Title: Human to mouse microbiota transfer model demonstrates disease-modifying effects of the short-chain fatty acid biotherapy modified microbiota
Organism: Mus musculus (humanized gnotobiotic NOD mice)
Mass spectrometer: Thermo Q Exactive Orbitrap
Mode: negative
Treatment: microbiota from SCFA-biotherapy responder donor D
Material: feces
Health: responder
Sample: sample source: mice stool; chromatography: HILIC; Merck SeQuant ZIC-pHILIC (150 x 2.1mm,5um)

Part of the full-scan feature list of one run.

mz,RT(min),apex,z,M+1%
284.0444,11.22,2.1e6,1,9
175.0611,11.22,1.8e6,1,10
219.0510,11.22,1.2e6,-,-
276.1086,11.22,1.2e6,-,-
277.1290,11.22,1.0e6,-,-
291.0729,11.22,5.4e5,-,-
191.0826,11.22,5.0e5,-,-
153.0920,11.22,3.7e5,-,-
225.0870,11.22,3.6e5,-,-
273.0614,11.24,1.8e6,1,15
165.0767,11.24,1.5e6,-,-
167.0018,11.24,6.9e5,-,-
319.0626,11.24,4.1e5,-,-
139.0072,11.24,3.8e5,-,-
239.0573,11.24,3.2e5,-,-
348.1198,11.24,3.1e5,-,-
158.0283,11.25,1.4e6,-,-
93.0451,11.25,1.1e6,-,-
253.0714,11.25,4.6e5,-,-
195.0310,11.25,3.4e5,-,-
178.0801,11.25,3.1e5,-,-
212.0674,11.27,1.3e6,-,-
421.1349,11.27,8.5e5,1,27
199.0611,11.27,6.5e5,-,-
188.0563,11.27,6.4e5,-,-
181.0176,11.27,5.4e5,-,-
401.0748,11.27,4.7e5,-,-
242.0278,11.27,3.7e5,-,-
324.1042,11.27,2.9e5,-,-
217.1192,11.28,1.7e6,1,10
159.0375,11.28,1.1e6,2,23
269.1142,11.28,7.4e5,-,-
171.0662,11.28,3.4e5,-,-
189.0880,11.30,1.8e6,1,11
246.0981,11.30,7.7e5,-,-
153.0191,11.30,7.4e5,-,-
220.0201,11.30,5.0e5,-,-
449.1297,11.30,4.6e5,-,-
397.1855,11.30,4.1e5,-,-
204.0139,11.30,3.4e5,-,-
